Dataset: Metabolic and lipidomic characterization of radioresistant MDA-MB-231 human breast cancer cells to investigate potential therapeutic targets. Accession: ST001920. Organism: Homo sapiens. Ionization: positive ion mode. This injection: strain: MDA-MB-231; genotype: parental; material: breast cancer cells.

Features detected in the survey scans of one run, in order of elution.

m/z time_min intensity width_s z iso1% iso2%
613.0 0.74 2.9e4 3 1 56 -
768.5 0.74 2.7e4 7 1 60 -
810.3 0.74 2.4e4 1 - - -
746.3 0.75 2.5e4 3 - - -
707.5 0.75 2.4e4 3 - - -
748.5 0.75 2.3e4 7 - - -
623.1 0.75 2.2e4 3 - - -
1043.8 0.75 2.0e4 8 - - -
808.8 0.75 1.8e4 1 - - -
777.1 0.75 1.8e4 8 - - -
895.1 0.75 2.2e4 6 - - -
607.2 0.75 2.2e4 13 - - -
1168.5 0.75 2.1e4 4 - - -
795.4 0.75 2.0e4 5 - - -
504.7 0.75 2.0e4 7 - - -
833.6 0.75 2.0e4 3 - - -
772.5 0.75 1.8e4 6 - - -
792.5 0.75 2.6e4 4 1 48 -
625.0 0.75 2.6e4 9 - - -
508.7 0.75 2.3e4 5 - - -
794.5 0.75 2.2e4 6 - - -
531.8 0.75 1.9e4 1 - - -
944.8 0.75 1.8e4 1 - - -
537.2 0.75 1.8e4 9 - - -
613.1 0.75 2.9e4 10 1 57 -
1034.9 0.75 1.9e4 4 - - -
735.7 0.75 1.9e4 2 - - -
592.4 0.75 2.8e4 4 - - -
595.8 0.75 2.7e4 10 - - -
719.9 0.75 2.6e4 2 - - -
776.2 0.75 2.5e4 1 - - -
719.3 0.75 1.9e4 6 - - -
721.7 0.75 1.8e4 3 - - -
592.9 0.76 3.4e4 7 - - -
985.3 0.76 3.1e4 8 - - -
522.8 0.76 2.0e4 3 - - -
1038.2 0.76 2.0e4 6 - - -
1007.4 0.76 1.9e4 1 - - -
617.0 0.76 1.7e4 2 - - -
959.6 0.76 3.3e4 1 - - -
576.5 0.76 2.6e4 4 - - -
822.5 0.76 2.6e4 2 - - -
808.6 0.76 2.4e4 4 1 77 -
810.6 0.76 2.3e4 5 - - -
606.7 0.76 2.2e4 3 - - -
824.1 0.76 2.2e4 8 - - -
597.0 0.76 2.0e4 11 - - -
813.7 0.76 1.9e4 4 - - -
1072.6 0.76 1.9e4 4 1 64 -
730.5 0.76 1.9e4 5 - - -
791.6 0.76 1.7e4 3 - - -
608.4 0.76 2.9e4 5 - - -
623.3 0.76 2.8e4 1 - - -
985.1 0.76 2.3e4 2 - - -
1042.4 0.76 2.1e4 9 1 89 -
604.9 0.76 2.0e4 1 - - -
615.8 0.76 1.9e4 6 - - -
590.8 0.76 2.8e4 6 - - -
814.7 0.76 2.7e4 9 - - -
809.4 0.76 2.1e4 10 - - -
1040.6 0.76 2.0e4 2 - - -
624.6 0.76 2.9e4 5 - - -
798.9 0.76 2.3e4 13 - - -
1130.2 0.76 2.3e4 1 - - -
835.2 0.76 1.9e4 5 - - -
580.5 0.76 1.7e4 1 - - -
629.1 0.76 1.7e4 1 - - -
627.0 0.77 3.1e4 7 - - -
1072.3 0.77 2.7e4 4 - - -
614.8 0.77 2.2e4 4 - - -
782.9 0.77 2.1e4 6 - - -
1034.4 0.77 1.9e4 10 - - -
775.6 0.77 1.9e4 3 - - -
1026.2 0.77 1.8e4 4 1 55 -
640.5 0.77 1.7e4 3 - - -
986.0 0.77 2.0e4 2 - - -
770.5 0.77 1.7e4 3 - - -
784.9 0.77 2.7e4 3 - - -
774.9 0.77 2.4e4 2 - - -
585.1 0.77 2.3e4 9 - - -
748.8 0.77 2.0e4 1 - - -
631.1 0.77 1.9e4 10 - - -
817.5 0.77 2.9e4 5 - - -
615.2 0.77 2.4e4 1 - - -
774.6 0.77 2.1e4 5 - - -
944.9 0.77 1.9e4 1 - - -
796.8 0.77 1.9e4 2 - - -
704.1 0.77 1.8e4 2 - - -
706.5 0.77 2.5e4 13 - - -
685.1 0.77 1.9e4 10 - - -
504.6 0.77 1.8e4 2 - - -
591.8 0.77 1.8e4 5 - - -
758.9 0.78 3.1e4 1 - - -
1035.7 0.78 2.8e4 4 - - -
783.5 0.78 2.3e4 8 - - -
597.2 0.78 2.3e4 2 - - -
746.5 0.78 3.0e4 8 - - -
814.6 0.78 2.5e4 4 - - -
1037.6 0.78 2.0e4 2 - - -
812.7 0.78 1.7e4 2 - - -
